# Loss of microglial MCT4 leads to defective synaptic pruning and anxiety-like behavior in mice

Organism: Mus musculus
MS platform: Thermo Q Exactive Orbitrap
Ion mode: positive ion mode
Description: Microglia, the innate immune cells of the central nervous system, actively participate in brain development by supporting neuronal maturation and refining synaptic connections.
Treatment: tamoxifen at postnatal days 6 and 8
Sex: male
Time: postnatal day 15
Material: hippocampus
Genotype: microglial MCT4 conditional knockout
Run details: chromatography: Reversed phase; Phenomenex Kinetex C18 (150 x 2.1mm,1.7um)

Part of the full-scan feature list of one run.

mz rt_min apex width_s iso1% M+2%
253.008 0.74 1.3e5 4 - -
151.097 0.74 1.3e5 3 - -
193.029 0.74 1.2e5 4 - -
311.979 0.74 1.2e5 8 - -
209.984 0.74 1.2e5 4 - -
202.029 0.74 1.1e5 9 - -
287.933 0.74 9.4e4 3 - -
176.499 0.74 8.6e4 8 - -
130.978 0.74 7.9e4 9 - -
128.981 0.74 7.9e4 4 - -
111.023 0.74 6.6e4 6 - -
156.024 0.74 5.9e4 8 - -
158.013 0.75 3.1e5 5 - -
123.051 0.75 2.7e5 5 - -
291.907 0.75 2.1e5 6 - -
160.006 0.75 2.1e5 4 - -
130.018 0.75 1.8e5 4 - -
225.956 0.75 1.7e5 5 - -
162.034 0.75 1.6e5 4 - -
187.058 0.75 1.5e5 3 - -
171.006 0.75 1.5e5 8 - -
153.034 0.75 1.4e5 3 - -
332.934 0.75 1.2e5 5 - -
393.018 0.75 1.2e5 7 - -
347.025 0.75 1.2e5 6 - -
110.016 0.75 1.2e5 7 - -
110.017 0.75 1.1e5 6 - -
154.984 0.75 1.0e5 9 - -
283.961 0.75 9.9e4 8 - -
247.985 0.75 9.6e4 5 - -
185.991 0.75 9.5e4 5 - -
190.029 0.75 9.4e4 4 - -
182.977 0.75 9.2e4 15 - -
122.974 0.75 8.5e4 7 - -
150.977 0.75 8.1e4 4 - -
267.989 0.75 7.6e4 7 - -
118.979 0.75 7.3e4 4 - -
163.133 0.75 5.0e5 69 - -
177.958 0.75 2.5e5 40 - -
141.994 0.75 1.4e5 8 - -
238.000 0.75 1.0e5 10 - -
107.019 0.75 8.4e4 6 - -
75.044 0.75 6.8e4 2 - -
140.002 0.75 5.7e4 2 - -
138.496 0.76 1.9e5 36 - -
104.964 0.76 1.9e5 8 - -
142.948 0.77 4.1e5 6 - -
229.975 0.77 2.9e5 9 - -
130.509 0.77 1.4e5 6 - -
232.961 0.77 1.4e5 6 - -
242.525 0.77 8.6e4 2 - -
234.539 0.77 8.1e4 3 - -
180.045 0.77 6.8e4 5 - -
305.944 0.77 6.2e4 7 - -
444.001 0.78 2.4e5 10 - -
428.028 0.78 1.2e5 6 - -
178.993 0.78 9.2e4 3 - -
196.974 0.78 8.4e4 10 - -
500.951 0.78 8.3e4 5 - -
193.974 0.78 6.0e4 3 - -
312.943 0.78 5.9e4 3 - -
94.546 0.78 4.4e4 2 - -
182.029 0.79 1.5e5 5 - -
386.047 0.79 1.5e5 8 - -
448.979 0.79 1.1e5 5 - -
234.928 0.79 8.5e4 11 - -
113.017 0.79 6.5e4 3 - -
172.019 0.79 6.0e4 4 - -
224.996 0.79 5.4e4 3 - -
222.504 0.79 2.0e5 7 - -
95.031 0.79 1.1e5 7 - -
243.017 0.79 9.0e4 5 - -
235.031 0.80 1.2e5 7 - -
281.990 0.80 9.6e4 6 - -
288.942 0.80 7.8e4 14 - -
224.949 0.80 6.7e4 4 - -
160.973 0.80 4.8e4 3 - -
214.004 0.80 3.4e5 11 - -
214.518 0.80 7.7e4 7 - -
186.009 0.80 6.1e4 2 - -
83.063 0.81 9.4e4 5 - -
173.523 0.81 7.3e4 3 - -
223.523 0.81 6.8e4 2 - -
186.993 0.82 1.2e5 11 - -
90.009 0.82 1.2e5 3 - -
182.528 0.82 7.0e4 1 - -
156.518 0.82 6.7e4 2 - -
233.059 0.82 6.5e4 3 - -
656.138 0.82 6.1e4 2 - -
231.029 0.82 5.4e4 3 - -
307.083 0.82 4.3e5 4 27 -
274.972 0.82 1.4e5 6 - -
537.059 0.82 1.1e5 1 - -
76.076 0.82 9.8e4 6 - -
353.006 0.82 9.7e4 8 - -
578.022 0.82 9.6e4 6 - -
308.110 0.82 8.3e4 2 - -
242.001 0.82 7.4e4 7 - -
411.032 0.82 7.3e4 3 - -
123.062 0.82 6.5e4 5 - -
182.104 0.82 6.2e4 2 - -
383.992 0.82 5.7e4 2 - -
346.048 0.82 5.4e4 3 - -
102.037 0.82 5.3e4 4 - -
327.952 0.83 3.0e5 9 - -
297.962 0.83 2.5e5 8 - -
213.019 0.83 2.4e5 4 - -
389.051 0.83 2.1e5 3 - -
225.016 0.83 1.6e5 10 - -
246.019 0.83 1.1e5 4 - -
427.005 0.83 1.1e5 2 - -
199.016 0.83 1.1e5 9 - -
363.970 0.83 4.6e4 2 - -
333.962 0.83 4.5e4 2 - -
405.023 0.83 3.8e5 2 - -
195.029 0.83 2.4e5 3 - -
123.060 0.83 2.2e5 2 - -
203.996 0.83 2.2e5 4 - -
230.010 0.83 2.0e5 9 - -
373.085 0.83 1.6e5 2 - -
320.007 0.83 1.3e5 3 - -
295.066 0.83 1.1e5 2 - -
174.034 0.83 9.9e4 9 - -
218.024 0.83 9.6e4 5 - -
232.013 0.83 8.7e4 4 - -
220.507 0.83 7.9e4 4 - -
193.002 0.83 6.8e4 3 - -
317.996 0.83 6.3e4 2 - -
546.084 0.83 6.2e4 2 - -
503.000 0.83 6.1e4 2 - -
273.039 0.83 6.0e4 2 - -
182.014 0.83 5.9e4 3 - -
275.981 0.83 5.6e4 3 - -
125.516 0.83 3.7e4 2 - -
255.029 0.84 5.5e5 10 11 -
216.018 0.84 1.9e5 9 - -
318.999 0.84 1.6e5 3 - -
174.992 0.84 1.4e5 9 - -
170.013 0.84 1.4e5 4 - -
188.023 0.84 1.2e5 4 - -
326.016 0.84 1.1e5 6 - -
260.008 0.84 1.1e5 4 - -
341.989 0.84 9.9e4 6 - -
233.982 0.84 9.8e4 4 - -
304.034 0.84 9.6e4 3 - -
269.006 0.84 9.1e4 2 - -
395.068 0.84 8.8e4 2 - -
275.009 0.84 8.7e4 3 - -
136.004 0.84 7.8e4 3 - -
103.521 0.84 7.7e4 3 - -
152.521 0.84 7.5e4 3 - -
190.964 0.84 7.4e4 5 - -
254.045 0.84 7.1e4 4 - -
312.028 0.84 6.8e4 7 - -
181.006 0.84 6.7e4 5 - -
114.009 0.84 6.4e4 5 - -
301.034 0.84 5.3e4 5 - -
189.980 0.84 5.1e4 6 - -
233.113 0.84 5.0e4 2 - -
115.029 0.84 3.8e5 5 - -
113.035 0.84 2.3e5 5 - -
230.983 0.84 2.3e5 4 - -
212.946 0.84 2.2e5 9 - -
153.041 0.84 1.9e5 4 - -
331.915 0.84 1.5e5 10 - -
248.149 0.84 1.3e5 5 - -
106.023 0.84 1.1e5 5 - -
205.029 0.84 1.1e5 2 - -
290.045 0.84 1.1e5 2 - -
245.077 0.84 9.6e4 4 - -
231.991 0.84 8.7e4 8 - -
152.002 0.84 8.5e4 10 - -
149.033 0.84 8.4e4 5 - -
178.060 0.84 7.8e4 3 - -
194.938 0.84 6.9e4 7 - -
242.935 0.84 6.1e4 7 - -
183.042 0.84 5.8e4 4 - -
268.104 0.86 1.0e5 7 - -
115.980 0.86 2.9e4 2 - -
315.943 0.86 1.0e5 9 - -
190.071 0.86 9.2e4 7 - -
183.138 0.86 3.9e4 2 - -
98.509 0.87 8.0e4 10 - -
224.949 0.87 4.3e4 5 - -
119.001 0.88 7.7e4 38 - -
126.956 0.88 5.9e4 10 - -
170.033 0.88 5.3e4 3 - -
213.984 0.88 4.1e4 4 - -
275.934 0.88 4.1e4 8 - -
90.008 0.88 1.2e5 2 - -
215.016 0.88 1.0e5 12 - -
121.966 0.88 8.4e4 54 - -
287.980 0.88 7.0e4 10 - -
123.117 0.88 4.8e4 4 - -
199.169 0.88 3.9e4 7 - -
211.941 0.89 3.7e5 28 - -
154.059 0.89 2.0e5 9 - -
115.964 0.89 1.5e5 7 - -
136.048 0.89 1.4e5 9 - -
190.988 0.89 1.1e5 13 - -
